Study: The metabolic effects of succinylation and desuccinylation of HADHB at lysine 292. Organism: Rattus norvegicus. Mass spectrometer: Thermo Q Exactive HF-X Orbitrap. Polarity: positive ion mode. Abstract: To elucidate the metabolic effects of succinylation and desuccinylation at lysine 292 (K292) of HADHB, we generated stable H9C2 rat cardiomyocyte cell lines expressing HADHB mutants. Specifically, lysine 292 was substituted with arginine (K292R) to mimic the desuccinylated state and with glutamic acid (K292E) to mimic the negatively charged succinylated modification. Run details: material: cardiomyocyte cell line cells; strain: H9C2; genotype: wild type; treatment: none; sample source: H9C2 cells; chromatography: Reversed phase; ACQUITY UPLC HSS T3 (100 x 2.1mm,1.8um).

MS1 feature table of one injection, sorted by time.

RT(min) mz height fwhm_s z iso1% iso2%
5.37 680.4235 1.6e6 5 - - -
5.37 679.4100 1.3e6 8 - - -
5.38 261.1124 4.1e6 5 - - -
5.38 490.2570 2.2e6 8 - - -
5.38 286.9572 2.2e6 4 - - -
5.38 807.4993 1.7e6 8 - - -
5.38 253.1435 8.2e5 8 - - -
5.39 306.1689 3.6e6 4 - - -
5.39 267.1584 3.4e6 7 - - -
5.39 275.1275 2.2e6 4 - - -
5.39 293.1372 1.6e6 4 - - -
5.39 310.1644 1.3e6 14 - - -
5.39 243.1017 8.5e5 5 - - -
5.40 233.1174 1.9e6 7 - - -
5.40 301.0102 1.6e6 4 - - -
5.40 233.6571 1.5e6 8 - - -
5.40 247.1333 1.3e6 13 - - -
5.40 313.1943 1.2e6 6 - - -
5.40 396.1473 1.1e6 4 - - -
5.42 163.0751 7.3e6 4 - - -
5.42 425.2785 6.3e6 10 1 31 -
5.42 145.0649 3.2e6 5 - - -
5.42 135.0801 2.5e6 6 - - -
5.42 133.0645 2.5e6 4 - - -
5.42 133.1008 1.0e6 13 - - -
5.42 243.2066 8.0e5 4 - - -
5.43 348.3093 4.0e6 9 1 25 -
5.43 391.2850 2.9e6 4 - - -
5.43 93.0703 1.0e6 13 - - -
5.43 439.2596 9.5e5 13 - - -
5.43 121.0285 9.3e5 11 - - -
5.44 258.2216 1.0e7 10 1 20 -
5.44 177.1270 4.2e6 4 - - -
5.44 219.1016 2.2e6 4 - - -
5.44 322.2026 1.7e6 3 - - -
5.44 332.1886 1.5e6 10 - - -
5.44 241.1044 9.9e5 12 - - -
5.44 287.2694 8.9e5 9 - - -
5.44 104.0306 8.6e5 10 - - -
5.45 276.2327 8.2e6 10 1 22 -
